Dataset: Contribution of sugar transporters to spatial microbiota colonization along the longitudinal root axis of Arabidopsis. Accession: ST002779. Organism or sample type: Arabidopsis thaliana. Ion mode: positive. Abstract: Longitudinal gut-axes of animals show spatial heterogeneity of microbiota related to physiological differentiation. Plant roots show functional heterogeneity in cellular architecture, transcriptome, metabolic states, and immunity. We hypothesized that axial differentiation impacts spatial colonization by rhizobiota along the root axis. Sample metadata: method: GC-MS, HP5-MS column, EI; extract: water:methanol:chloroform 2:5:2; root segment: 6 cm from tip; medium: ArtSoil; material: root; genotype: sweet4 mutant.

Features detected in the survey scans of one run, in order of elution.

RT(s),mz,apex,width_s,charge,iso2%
964,322.1,4.8e3,5,-,-
965,277.1,1.6e3,5,-,-
965,263.0,1.5e3,4,-,-
965,262.0,1.9e3,5,-,-
965,307.1,3.6e3,5,-,-
965,249.0,2.1e3,5,-,-
965,206.1,3.0e3,5,-,-
966,319.1,6.6e3,5,-,-
966,321.1,1.8e3,5,-,-
966,163.0,1.6e3,4,-,-
966,205.1,1.0e4,6,-,-
966,306.1,1.9e3,5,-,-
966,103.0,1.1e4,7,-,-
966,157.0,2.5e3,7,-,-
966,229.1,2.4e3,3,-,-
966,245.0,1.5e3,2,-,-
966,273.0,1.4e3,4,-,-
966,169.0,5.0e3,2,-,-
966,305.1,3.0e3,5,-,-
966,331.1,2.8e3,4,-,-
966,221.0,2.7e3,5,-,-
966,143.0,2.0e3,13,-,-
966,203.0,2.0e3,2,-,-
966,204.1,1.3e4,2,-,-
966,191.0,5.4e3,5,-,-
966,243.1,4.4e3,2,-,-
966,271.1,4.4e3,2,-,-
966,231.0,2.0e3,4,-,-
966,272.0,1.5e3,2,-,-
966,244.0,1.4e3,2,-,-
970,319.1,1.6e3,2,-,-
970,327.1,1.4e3,2,1,-
974,441.2,8.5e3,2,1,22
974,456.2,7.2e3,2,1,29
974,382.1,3.4e3,2,1,25
974,321.1,3.3e3,2,-,-
974,189.0,2.6e3,2,-,-
974,343.1,2.2e3,3,1,-
974,190.1,2.0e3,2,-,-
974,394.1,2.0e3,2,-,-
